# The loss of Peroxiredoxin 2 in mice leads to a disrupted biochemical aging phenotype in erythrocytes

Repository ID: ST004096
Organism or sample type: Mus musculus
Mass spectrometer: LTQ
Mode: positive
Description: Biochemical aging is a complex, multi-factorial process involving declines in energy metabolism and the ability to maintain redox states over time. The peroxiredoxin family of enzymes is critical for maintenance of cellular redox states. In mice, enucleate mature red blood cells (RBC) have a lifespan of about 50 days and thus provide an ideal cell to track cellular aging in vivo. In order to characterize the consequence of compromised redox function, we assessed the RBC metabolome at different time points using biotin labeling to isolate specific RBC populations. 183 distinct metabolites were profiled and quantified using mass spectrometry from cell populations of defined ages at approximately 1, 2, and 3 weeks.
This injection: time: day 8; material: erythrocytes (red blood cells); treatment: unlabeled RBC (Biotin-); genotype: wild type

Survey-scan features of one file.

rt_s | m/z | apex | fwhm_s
39 | 559.8 | 1.6e4 | 2
39 | 522.2 | 1.6e4 | 2
39 | 413.7 | 1.5e4 | 3
39 | 610.6 | 1.5e4 | 3
39 | 743.6 | 1.5e4 | 3
39 | 560.8 | 1.5e4 | 3
39 | 371.9 | 1.4e4 | 1
39 | 364.7 | 1.4e4 | 1
39 | 520.0 | 1.3e4 | 1
39 | 386.7 | 1.3e4 | 1
39 | 862.0 | 1.3e4 | 2
39 | 549.7 | 1.3e4 | 3
39 | 636.8 | 1.2e4 | 1
39 | 515.7 | 1.2e4 | 5
39 | 482.7 | 1.2e4 | 5
39 | 544.6 | 1.0e4 | 1
39 | 323.0 | 9.4e3 | 3
39 | 403.8 | 9.1e3 | 4
39 | 306.0 | 8.0e3 | 3
39 | 351.0 | 8.0e3 | 7
40 | 185.1 | 6.2e4 | 2
40 | 156.1 | 5.9e4 | 1
40 | 128.1 | 5.7e4 | 2
40 | 172.0 | 5.1e4 | 2
40 | 164.0 | 4.6e4 | 1
40 | 150.1 | 3.4e4 | 3
40 | 115.1 | 2.7e4 | 3
40 | 166.0 | 2.5e4 | 3
40 | 199.1 | 2.4e4 | 29
40 | 345.9 | 2.0e4 | 3
40 | 336.3 | 1.6e4 | 1
40 | 370.8 | 1.4e4 | 1
40 | 264.0 | 1.2e4 | 2
40 | 445.9 | 1.1e4 | 1
40 | 272.9 | 1.0e4 | 4
40 | 270.0 | 9.8e3 | 1
40 | 240.0 | 9.0e3 | 4
40 | 320.0 | 8.3e3 | 3
40 | 143.1 | 4.3e4 | 3
40 | 139.1 | 2.1e4 | 2
40 | 215.1 | 1.5e4 | 2
40 | 330.1 | 1.4e4 | 3
40 | 299.1 | 1.4e4 | 1
40 | 130.9 | 7.2e4 | 3
40 | 117.0 | 7.2e4 | 8
40 | 184.1 | 6.7e4 | 2
40 | 228.1 | 3.2e4 | 5
40 | 225.1 | 2.8e4 | 4
40 | 312.9 | 2.7e4 | 7
40 | 224.0 | 2.1e4 | 2
40 | 160.1 | 2.0e4 | 2
40 | 308.0 | 1.9e4 | 3
40 | 263.1 | 1.6e4 | 2
40 | 309.1 | 1.6e4 | 3
41 | 277.0 | 7.7e4 | 2
41 | 397.0 | 7.7e4 | 3
41 | 396.2 | 4.4e4 | 4
41 | 306.8 | 3.8e4 | 2
41 | 383.8 | 3.5e4 | 4
41 | 320.9 | 2.3e4 | 2
41 | 258.1 | 1.1e4 | 2
41 | 472.8 | 7.7e4 | 3
41 | 187.1 | 5.9e4 | 4
41 | 268.1 | 5.4e4 | 3
41 | 471.9 | 4.7e4 | 4
41 | 337.1 | 1.4e4 | 2
41 | 383.2 | 1.2e4 | 4
41 | 291.1 | 9.7e3 | 3
41 | 219.2 | 5.7e4 | 3
41 | 334.8 | 2.6e4 | 2
41 | 248.1 | 2.5e4 | 2
41 | 354.8 | 2.1e4 | 3
41 | 101.2 | 1.5e4 | 8
41 | 391.8 | 1.4e4 | 2
41 | 259.2 | 7.9e3 | 1
42 | 235.2 | 1.8e4 | 2
42 | 200.2 | 1.5e4 | 8
42 | 173.1 | 3.5e4 | 8
42 | 355.1 | 2.4e4 | 2
42 | 473.8 | 1.6e4 | 3
42 | 354.1 | 8.6e3 | 4
43 | 346.0 | 1.4e4 | 3
43 | 300.0 | 9.8e3 | 3
43 | 278.3 | 4.3e4 | 5
43 | 159.1 | 4.0e4 | 3
44 | 130.3 | 2.6e4 | 6
44 | 249.1 | 1.3e4 | 3
44 | 447.0 | 1.2e4 | 3
44 | 395.0 | 6.3e4 | 29
44 | 138.1 | 4.3e4 | 2
44 | 454.9 | 2.7e4 | 3
44 | 323.2 | 1.6e4 | 3
44 | 489.1 | 1.2e4 | 2
44 | 299.1 | 1.0e4 | 16
44 | 453.8 | 8.4e3 | 3
45 | 272.1 | 3.5e4 | 3
45 | 373.2 | 2.9e4 | 5
45 | 191.1 | 2.1e4 | 3
45 | 379.3 | 2.0e4 | 3
45 | 295.2 | 1.2e4 | 5
45 | 283.1 | 1.0e4 | 18
45 | 271.1 | 1.2e4 | 14
46 | 302.9 | 1.6e4 | 2
46 | 214.1 | 1.3e4 | 6
46 | 336.8 | 7.7e3 | 10
46 | 372.1 | 7.7e3 | 4
46 | 244.1 | 5.1e4 | 2
46 | 245.1 | 1.6e4 | 2
46 | 326.2 | 9.5e3 | 6
46 | 332.1 | 8.1e3 | 5
47 | 344.9 | 5.9e4 | 3
47 | 369.3 | 3.1e4 | 5
47 | 263.0 | 2.9e4 | 2
47 | 344.2 | 2.1e4 | 4
47 | 327.0 | 1.1e4 | 4
47 | 326.7 | 1.6e4 | 4
48 | 144.1 | 5.8e4 | 3
48 | 268.0 | 4.6e4 | 3
48 | 252.1 | 4.1e4 | 3
48 | 184.1 | 2.7e4 | 3
48 | 556.6 | 1.6e4 | 3
48 | 688.1 | 1.1e4 | 2
48 | 554.3 | 8.8e3 | 3
48 | 481.2 | 8.4e3 | 3
48 | 327.9 | 8.2e3 | 3
48 | 686.1 | 1.6e4 | 3
48 | 296.0 | 1.4e4 | 6
48 | 274.1 | 9.0e3 | 6
49 | 246.1 | 5.7e4 | 5
49 | 346.0 | 2.0e4 | 4
49 | 222.1 | 1.1e4 | 5
50 | 176.1 | 1.5e4 | 5
50 | 306.1 | 1.3e4 | 4
50 | 262.1 | 9.7e3 | 4
50 | 308.2 | 8.8e3 | 5
50 | 430.9 | 6.8e4 | 3
50 | 324.1 | 6.5e4 | 4
50 | 335.0 | 4.7e4 | 2
50 | 175.1 | 4.2e4 | 3
50 | 394.4 | 1.3e4 | 3
51 | 308.9 | 4.9e4 | 3
51 | 269.1 | 3.0e4 | 2
51 | 292.0 | 2.7e4 | 3
51 | 300.1 | 8.7e3 | 7
51 | 314.1 | 1.9e4 | 3
51 | 330.0 | 1.6e4 | 5
51 | 293.1 | 1.1e4 | 9
52 | 198.1 | 5.0e4 | 3
53 | 177.1 | 1.7e4 | 3
53 | 301.2 | 1.2e4 | 3
53 | 336.1 | 1.1e4 | 7
53 | 235.1 | 1.1e4 | 13
53 | 577.9 | 8.1e3 | 2
54 | 157.1 | 3.7e4 | 3
54 | 152.1 | 7.4e4 | 5
54 | 258.1 | 1.3e4 | 3
54 | 294.1 | 1.0e4 | 4
55 | 248.1 | 7.3e4 | 2
56 | 136.1 | 2.2e4 | 3
57 | 394.4 | 1.0e4 | 5
57 | 274.1 | 1.7e4 | 2
57 | 174.1 | 1.5e4 | 14
57 | 277.1 | 2.3e4 | 2
58 | 231.1 | 7.0e4 | 2
58 | 121.1 | 2.6e4 | 13
58 | 244.0 | 6.5e4 | 2
58 | 486.9 | 1.4e4 | 2
58 | 304.0 | 9.5e3 | 5
59 | 216.2 | 2.0e4 | 4
60 | 162.1 | 4.3e4 | 3
60 | 218.1 | 1.8e4 | 4
60 | 224.1 | 1.6e4 | 4
60 | 233.2 | 1.5e4 | 3
60 | 484.3 | 7.8e4 | 4
60 | 133.1 | 2.7e4 | 4
60 | 240.1 | 1.1e4 | 4
60 | 429.1 | 8.2e3 | 10
61 | 212.1 | 1.3e4 | 4
61 | 257.1 | 9.3e3 | 19
61 | 217.1 | 3.8e4 | 3
62 | 130.1 | 3.4e4 | 2
62 | 526.9 | 3.4e4 | 9
63 | 408.1 | 3.5e4 | 2
64 | 607.8 | 7.7e3 | 6
64 | 428.0 | 4.2e4 | 10
64 | 271.1 | 9.2e3 | 5
65 | 535.2 | 2.0e4 | 2
65 | 484.3 | 1.7e4 | 3
65 | 305.1 | 9.7e3 | 2
65 | 449.3 | 8.6e3 | 2
65 | 230.0 | 3.8e4 | 2
65 | 192.1 | 3.1e4 | 3
65 | 234.0 | 2.5e4 | 17
65 | 208.0 | 2.1e4 | 4
65 | 357.0 | 1.6e4 | 3
65 | 243.1 | 1.3e4 | 3
65 | 267.7 | 1.2e4 | 4
65 | 357.8 | 1.1e4 | 2
65 | 424.8 | 1.1e4 | 2
65 | 563.8 | 1.1e4 | 2
